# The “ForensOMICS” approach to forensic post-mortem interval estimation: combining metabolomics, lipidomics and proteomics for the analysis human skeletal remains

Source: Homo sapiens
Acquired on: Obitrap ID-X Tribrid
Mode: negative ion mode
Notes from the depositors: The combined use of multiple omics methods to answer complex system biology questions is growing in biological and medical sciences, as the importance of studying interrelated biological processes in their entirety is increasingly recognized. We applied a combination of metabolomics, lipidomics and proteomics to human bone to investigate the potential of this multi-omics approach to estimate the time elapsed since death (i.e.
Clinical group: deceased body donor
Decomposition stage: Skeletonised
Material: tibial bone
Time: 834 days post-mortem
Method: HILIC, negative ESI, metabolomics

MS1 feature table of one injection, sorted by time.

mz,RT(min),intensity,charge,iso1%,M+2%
973.664,9.66,6.7e4,1,54,-
1125.619,9.66,6.6e4,1,47,-
872.680,9.66,5.5e4,1,49,-
985.634,9.66,4.9e4,-,-,-
1193.607,9.66,3.9e4,-,-,-
872.732,9.66,3.7e4,-,-,-
377.243,9.66,3.6e4,-,-,-
964.631,9.66,2.7e4,-,-,-
696.647,9.66,2.6e4,-,-,-
687.430,9.66,2.4e4,-,-,-
799.663,9.67,7.4e4,1,34,-
696.595,9.67,5.6e4,-,-,-
810.641,9.67,5.2e4,1,56,-
605.404,9.67,4.9e4,-,-,-
1053.621,9.67,2.9e4,1,57,-
987.634,9.68,2.7e4,-,-,-
527.288,9.68,2.6e4,-,-,-
681.506,9.70,1.1e5,-,-,-
729.544,9.70,1.0e5,-,-,-
826.636,9.70,9.8e4,1,48,-
830.535,9.70,5.3e4,-,-,-
921.596,9.70,4.6e4,-,-,-
991.641,9.70,3.9e4,-,-,-
852.603,9.70,2.5e4,-,-,-
771.636,9.71,9.6e4,1,47,-
775.639,9.71,6.3e4,1,49,-
839.618,9.71,2.5e4,-,-,-
685.340,9.71,2.4e4,-,-,-
872.627,9.72,3.3e4,-,-,-
358.859,9.72,2.7e4,-,-,-
406.305,9.72,2.7e4,-,-,-
923.709,9.72,2.5e4,-,-,-
761.574,9.73,4.1e4,1,59,-
757.545,9.73,3.4e4,-,-,-
932.737,9.74,3.7e4,1,46,-
962.630,9.74,2.8e4,-,-,-
765.455,9.74,2.8e4,-,-,-
790.476,9.74,2.7e4,-,-,-
809.625,9.74,2.6e4,-,-,-
576.513,9.74,2.6e4,-,-,-
704.807,9.74,2.6e4,-,-,-
871.634,9.74,2.5e4,-,-,-
683.504,9.75,4.6e4,-,-,-
946.650,9.75,3.7e4,-,-,-
992.640,9.75,2.6e4,-,-,-
998.687,9.75,2.6e4,-,-,-
739.576,9.77,5.2e4,1,44,-
694.538,9.77,3.5e4,-,-,-
979.768,9.77,2.8e4,1,70,-
744.626,9.78,1.0e5,-,-,-
354.278,9.78,2.8e4,-,-,-
605.335,9.78,2.7e4,-,-,-
486.880,9.79,2.6e4,-,-,-
644.574,9.79,3.2e4,-,-,-
577.865,9.79,2.4e4,-,-,-
748.430,9.79,2.4e4,-,-,-
846.656,9.80,1.3e5,1,77,54
952.754,9.80,8.7e4,1,51,23
878.553,9.80,5.5e4,-,-,-
654.602,9.80,5.4e4,-,-,-
386.860,9.80,2.4e4,-,-,-
924.672,9.81,6.7e4,1,49,-
724.644,9.81,5.4e4,1,54,-
714.615,9.81,3.7e4,-,-,-
873.703,9.82,6.3e4,-,-,-
715.618,9.82,4.0e4,-,-,-
360.856,9.82,2.5e4,-,-,-
688.599,9.83,1.1e5,1,46,67
676.623,9.83,5.9e4,1,53,-
902.575,9.83,3.4e4,-,-,-
818.562,9.83,3.3e4,-,-,-
698.794,9.83,3.0e4,-,-,-
735.543,9.83,2.5e4,-,-,-
786.626,9.84,1.0e5,1,52,-
758.595,9.84,1.0e5,1,56,-
858.688,9.84,8.5e4,-,-,-
424.909,9.84,8.3e4,-,-,-
719.566,9.84,6.0e4,-,-,-
930.612,9.84,5.6e4,-,-,-
705.595,9.84,5.3e4,-,-,-
706.598,9.84,3.9e4,-,-,-
810.601,9.84,3.2e4,-,-,-
736.642,9.84,3.0e4,-,-,-
884.601,9.84,2.7e4,-,-,-
646.610,9.85,1.1e5,1,39,-
822.574,9.85,6.8e4,1,47,-
800.642,9.85,4.3e4,-,-,-
804.600,9.85,3.7e4,-,-,-
696.792,9.85,2.6e4,-,-,-
512.876,9.85,2.5e4,-,-,-
861.703,9.86,7.4e4,1,49,-
828.590,9.86,7.4e4,1,66,-
750.576,9.86,7.0e4,1,55,36
841.564,9.86,5.8e4,-,-,-
803.585,9.86,4.2e4,-,-,-
697.797,9.86,3.7e4,-,-,-
687.496,9.86,3.5e4,-,-,-
946.651,9.86,2.6e4,-,-,-
664.587,9.87,2.8e4,1,58,-
683.643,9.88,4.4e4,-,-,-
